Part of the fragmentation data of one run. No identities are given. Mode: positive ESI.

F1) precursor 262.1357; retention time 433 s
262.1372; 100
260.0312; 50
242.2566; 46
243.1180; 44
107.0911; 43
226.0701; 42
200.0072; 41
221.0060; 41
221.1154; 40
123.0820; 39
124.9936; 37
105.8516; 37
247.1006; 37
182.8400; 36
137.1312; 32
223.9489; 32
223.9995; 32
247.2445; 30
229.1519; 22
209.9906; 19
194.0828; 16
226.9682; 13

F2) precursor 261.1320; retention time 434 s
261.1313; 100
177.8905; 10
212.1259; 8
154.9404; 8
207.9005; 7
251.7937; 7
196.1637; 7
179.7869; 6
219.1500; 5
206.2490; 5
242.2999; 5
259.1563; 4
177.9515; 4

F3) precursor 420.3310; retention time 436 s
171.1391; 100
172.1455; 14
79.8817; 9
359.0315; 8
354.3398; 7
97.8817; 7
100.1100; 7
311.2461; 7
151.0045; 7
134.8628; 7
148.8080; 7
129.0915; 7
201.0182; 7
355.2352; 7
297.2415; 6
358.1728; 6
276.2785; 6
363.4052; 6
211.0670; 6
285.0115; 6
171.0133; 6
281.0730; 6

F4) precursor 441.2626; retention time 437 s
441.2624; 100
358.1501; 9
412.9882; 8
332.2172; 7
400.3340; 7
417.9138; 7
117.9836; 6
375.2195; 6
274.1569; 6
155.1112; 6
224.0799; 6
333.3311; 6
339.2168; 6
385.1630; 6
340.9821; 6
412.4386; 6
287.8795; 6
321.2129; 6
154.0356; 6
357.1496; 6
327.9387; 5
439.5081; 5

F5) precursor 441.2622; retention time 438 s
441.2632; 100
349.2030; 13
248.0301; 13
357.1458; 13
274.1964; 11
177.1114; 11
148.1294; 11
384.1722; 11
397.1591; 11
165.8637; 10
357.2473; 10
423.7444; 10
296.7719; 9
357.1721; 9
174.9975; 9
364.0804; 9
307.9250; 9
322.2118; 9
439.2372; 9
302.6773; 9
198.0570; 9
361.1678; 9

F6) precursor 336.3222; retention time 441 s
309.8966; 100
290.8942; 99
334.2887; 97
170.1534; 96
317.1478; 95
321.3381; 90
199.1838; 89
227.1330; 86
313.1966; 82
121.8604; 81
289.0551; 79
324.9130; 79
255.2297; 77
221.2366; 74
247.1506; 74
322.3403; 74
296.2171; 73
298.7592; 73
121.1019; 71
105.0489; 70
204.9941; 70
180.9061; 63

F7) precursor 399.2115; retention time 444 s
399.2118; 100
171.1403; 19
301.1394; 17
252.1347; 17
396.4158; 17
181.0853; 15
219.0558; 14
139.1603; 14
311.2250; 14
271.9942; 14
101.0674; 13
227.1240; 13
358.1577; 13
397.2518; 12
321.3199; 12
369.3288; 12
249.9508; 12
261.1292; 12
346.0435; 12
226.1868; 11
341.2509; 11
396.4514; 11

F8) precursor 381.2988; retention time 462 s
338.3436; 100
381.2987; 37
321.3148; 9
271.1564; 8
303.3047; 6
226.2216; 5
156.1464; 5
339.1852; 5
363.3306; 4
357.1946; 4
240.2312; 4
268.2712; 4
236.1535; 3
267.2878; 3
340.2662; 3
170.9144; 3
135.1201; 3
119.9904; 3
157.0244; 3
340.2186; 3
181.0960; 3
329.2005; 3

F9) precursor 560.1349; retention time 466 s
560.1329; 100
494.7848; 25
137.1452; 24
426.1839; 22
546.0414; 22
217.1084; 21
499.0278; 21
367.2180; 20
296.9707; 20
374.9922; 20
544.1515; 19
295.1944; 19
556.7930; 19
446.2428; 19
301.0600; 18
313.8692; 18
447.2532; 18
536.5459; 18
487.4151; 18
497.2433; 18
222.9469; 17
271.9908; 17

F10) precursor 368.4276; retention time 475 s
368.4259; 100
366.1426; 15
325.2070; 14
157.0892; 13
329.1536; 13
215.1347; 13
185.0384; 12
212.1404; 12
219.0616; 12
325.2679; 12
171.0627; 12
189.0698; 12
204.9400; 12
240.8932; 12
350.3114; 11
363.2079; 11
136.1199; 11
217.1406; 11
239.1860; 11
283.1609; 11
303.8861; 11
322.1268; 11

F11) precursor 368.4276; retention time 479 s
368.4269; 100
358.2366; 9
320.2618; 7
337.2680; 7
133.0882; 7
302.9784; 7
328.1980; 7
227.0640; 6
234.2410; 6
304.7362; 6
262.8031; 6
311.2600; 6
345.2558; 6
110.9767; 6
222.1665; 6
351.3061; 6
283.1575; 6
197.9478; 6
260.2845; 6
245.1784; 6
333.3128; 6
217.0820; 6

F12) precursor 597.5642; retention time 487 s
597.5650; 100
99.0659; 24
579.5474; 22
595.5479; 21
583.8083; 15
327.2331; 15
492.7031; 15
446.3184; 15
510.1166; 14
580.5466; 14
250.1835; 13
209.0836; 13
579.5995; 13
595.8458; 13
201.0802; 13
320.9491; 12
538.2842; 12
283.2747; 12
441.1190; 12
158.9594; 11
266.1866; 11
269.0173; 11

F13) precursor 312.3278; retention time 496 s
312.3287; 100
310.2888; 13
196.0439; 13
248.0801; 12
149.0677; 12
92.0637; 11
162.9106; 11
310.3133; 11
149.0847; 11
310.3519; 11
255.2519; 10
294.2424; 10
178.1266; 10
225.0395; 10
263.0482; 10
231.2067; 10
258.2573; 10
273.1942; 10
162.9767; 9
293.2872; 9
299.2956; 9
293.2157; 9

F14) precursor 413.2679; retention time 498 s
413.2689; 100
411.3082; 17
366.3727; 15
301.1433; 12
318.7082; 8
338.3477; 8
393.9247; 7
238.2273; 7
362.8071; 7
295.1534; 7
394.3630; 7
320.9277; 6
105.9703; 6
238.1597; 6
297.1797; 6
302.1342; 6
349.3442; 6
359.2839; 6
393.2342; 6
339.3276; 6
361.1488; 6
397.3151; 5

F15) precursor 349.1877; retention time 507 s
349.1860; 100
304.2623; 21
259.9733; 13
155.9769; 12
347.2728; 11
331.3150; 11
282.9935; 10
267.1155; 10
297.6771; 10
347.1662; 10
287.2858; 9
347.1283; 9
347.3025; 9
141.1263; 9
165.1625; 9
185.0114; 8
249.1809; 8
307.1610; 8
330.1141; 8
332.0938; 8
149.8774; 8
341.2465; 8

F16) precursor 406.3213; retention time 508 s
404.2145; 100
211.0612; 96
343.2887; 96
238.3009; 94
277.0956; 93
366.8293; 87
362.3101; 83
107.9697; 82
277.8742; 80
149.0215; 79
384.2929; 79
305.2190; 77
315.2379; 77
404.3354; 76
391.3590; 75
367.1684; 73
339.2137; 72
236.1657; 69
266.1754; 69
331.1847; 69
223.1815; 68
347.1950; 66

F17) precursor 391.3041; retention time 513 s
389.2330; 100
149.0263; 86
337.1548; 51
195.0998; 47
167.0372; 47
338.1525; 43
222.0835; 41
389.0998; 41
160.0269; 38
190.0501; 38
299.3197; 38
389.2387; 38
150.0260; 37
268.1828; 37
389.2921; 37
166.1609; 36
362.1927; 35
389.1943; 35
389.3229; 33
277.0989; 33
349.2735; 29
367.3438; 29

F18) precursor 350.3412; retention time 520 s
350.3448; 100
304.2607; 42
331.3983; 26
248.9486; 24
286.1979; 23
289.0077; 23
154.9378; 22
243.2729; 22
262.9933; 19
224.1036; 19
322.3260; 19
312.3242; 19
335.3332; 19
310.0891; 18
306.2727; 18
147.8463; 18
302.2414; 17
289.1361; 17
331.2643; 17
332.1898; 17
235.1642; 16
321.3162; 16

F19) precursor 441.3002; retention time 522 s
441.2987; 100
205.9520; 20
399.3873; 18
359.1519; 16
416.9465; 16
315.1511; 16
439.1453; 16
305.3649; 15
439.2862; 15
340.2221; 15
439.0744; 15
184.9978; 14
199.9902; 14
351.3521; 14
357.8188; 14
429.0835; 14
282.1744; 14
130.0037; 13
182.0608; 13
438.4944; 13
357.1758; 13
439.2564; 13

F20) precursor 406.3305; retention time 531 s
406.3324; 100
265.8676; 14
319.9414; 13
357.2302; 13
348.1778; 13
284.2731; 13
306.1787; 13
240.2422; 13
389.2057; 13
286.8578; 13
341.1987; 13
140.9846; 12
295.1841; 12
342.1399; 12
404.7074; 12
206.8149; 11
266.1768; 11
227.1959; 11
268.8542; 11
329.1824; 11
338.3317; 11
404.1954; 11

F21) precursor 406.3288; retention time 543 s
406.3303; 100
360.3246; 31
221.1774; 14
321.2082; 14
271.9481; 10
404.2055; 10
331.2534; 10
262.2487; 9
338.3354; 9
233.1524; 9
269.7419; 9
198.2221; 8
221.1981; 8
359.2424; 8
98.9749; 8
305.2502; 8
363.3367; 8
339.2159; 7
391.3511; 7
361.3266; 7
399.4310; 7
404.3013; 7

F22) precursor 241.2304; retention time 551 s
241.2287; 100
239.0927; 20
239.1476; 16
107.0890; 14
175.9565; 14
196.7825; 13
195.1263; 13
236.1932; 13
197.1007; 12
77.9681; 12
111.1192; 12
222.1516; 12
81.9011; 11
157.2064; 11
217.9033; 11
78.0788; 11
226.1597; 11
226.1856; 11
220.9083; 10
185.9377; 10
202.8921; 10
175.0474; 9

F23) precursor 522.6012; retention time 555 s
522.5983; 100
351.1643; 17
513.2524; 16
114.9720; 15
439.0118; 15
414.2783; 15
421.0666; 14
482.8544; 14
520.4612; 14
519.3531; 14
223.0716; 13
504.4943; 13
505.4284; 13
345.9619; 13
357.9091; 13
497.3140; 13
367.2675; 13
330.8372; 12
520.3785; 12
520.4186; 12
267.1642; 12
351.8840; 12

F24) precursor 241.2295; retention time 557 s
241.2288; 100
208.9340; 12
94.0649; 11
239.1499; 11
223.1696; 11
118.9533; 11
174.9027; 10
102.8588; 10
225.1917; 10
114.9592; 9
224.1720; 9
184.0279; 9
185.9404; 9
201.0181; 9
202.9828; 9
226.1881; 9
203.0706; 9
175.9538; 8
196.1692; 8
135.1169; 8
239.1798; 8
180.8765; 7

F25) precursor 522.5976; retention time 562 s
522.6005; 100
519.4327; 26
250.1803; 24
87.9244; 21
268.3065; 19
298.3507; 19
480.4900; 18
520.2433; 18
331.2244; 18
439.1994; 18
519.8160; 18
432.4189; 18
357.1455; 17
519.3218; 17
293.9347; 17
468.0313; 16
363.3329; 16
388.1626; 16
432.8284; 16
277.1816; 16
236.1992; 15
251.0714; 14

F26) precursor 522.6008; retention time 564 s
522.5945; 100
269.2652; 19
418.1942; 18
502.4413; 18
519.3943; 18
147.9599; 17
500.4104; 17
249.0302; 16
498.4857; 16
105.1182; 16
457.0806; 16
427.1739; 15
484.9940; 15
489.5073; 15
386.0142; 15
187.0731; 15
352.6680; 15
458.0974; 14
520.1743; 14
205.0396; 14
351.1792; 14
357.2246; 14

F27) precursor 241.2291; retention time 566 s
241.2282; 100
201.9837; 13
226.1717; 13
157.8254; 12
196.1794; 12
195.1343; 12
200.9420; 12
101.9551; 11
227.2018; 11
110.1005; 11
177.1166; 10
177.8930; 10
200.8574; 10
152.9070; 10
115.9679; 10
180.1764; 10
107.9655; 9
239.1599; 9
133.8645; 9
114.0950; 8
80.0185; 8
220.0547; 8

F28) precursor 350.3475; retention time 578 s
350.3434; 100
348.1814; 11
304.2628; 10
170.0055; 9
348.2125; 9
259.9187; 9
268.9160; 8
308.9972; 8
344.8529; 8
241.9655; 7
87.0816; 7
264.2042; 7
293.2394; 7
99.0837; 7
331.2570; 7
303.0579; 7
311.1301; 7
277.1982; 6
193.0201; 6
219.1764; 6
250.0890; 6
339.3385; 6

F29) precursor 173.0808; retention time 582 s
173.0807; 100
155.0542; 13
171.1525; 13
98.9669; 13
140.9704; 10
117.9036; 8
152.8381; 8
171.0633; 7
118.8644; 7
102.8890; 7
102.8729; 5

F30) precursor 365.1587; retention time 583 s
365.1581; 100
363.1648; 13
363.2470; 12
149.0312; 11
303.1583; 10
289.2206; 9
198.1352; 9
362.7833; 9
363.1282; 9
160.9592; 9
251.0713; 9
234.7312; 8
145.0231; 8
305.1632; 8
362.3062; 8
209.1295; 8
266.1768; 8
280.1865; 8
362.6895; 8
362.2342; 7
306.2274; 7
337.3007; 7

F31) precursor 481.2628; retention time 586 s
481.2617; 100
437.2507; 25
224.1095; 24
292.2967; 23
435.1985; 22
478.2910; 22
222.9794; 21
403.2481; 20
211.2114; 19
291.9500; 19
266.1540; 18
477.0590; 18
479.2379; 18
434.2199; 18
385.2408; 17
396.1027; 17
192.8792; 17
348.9278; 17
392.9895; 17
457.8463; 16
393.9561; 16
324.8661; 16

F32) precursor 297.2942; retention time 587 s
297.2898; 100
283.1772; 22
164.1187; 16
254.2867; 14
279.0623; 14
277.1816; 13
127.1171; 13
257.2672; 13
226.9500; 13
295.1498; 12
257.9632; 12
164.8814; 11
216.0107; 11
276.9399; 11
226.0760; 11
247.0848; 10
277.1584; 10
92.1228; 10
163.0121; 10
186.8745; 10
258.0398; 10
250.1897; 10

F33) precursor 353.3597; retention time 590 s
351.3450; 100
351.2648; 26
351.1897; 22
304.2848; 21
351.1976; 20
350.3430; 20
312.0886; 19
265.9756; 18
311.9059; 18
338.2365; 17
288.9264; 16
311.7233; 16
152.0719; 16
305.8829; 15
309.9524; 15
321.2234; 15
110.1067; 15
144.8195; 15
269.9640; 15
185.8997; 14
272.8738; 14
291.8888; 14

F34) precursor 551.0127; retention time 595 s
527.9905; 100
549.3671; 100
548.8846; 74
391.9375; 68
480.1876; 68
525.0941; 68
486.8617; 67
483.3221; 66
178.9583; 63
493.3255; 62
519.4667; 62
548.4819; 62
284.2428; 61
509.9995; 61
530.5043; 61
539.4938; 61
549.3010; 61
255.2009; 58
348.0478; 58
529.2086; 56
531.1412; 55
435.2359; 54

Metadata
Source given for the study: Homo sapiens
Mass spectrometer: maXis
Dataset: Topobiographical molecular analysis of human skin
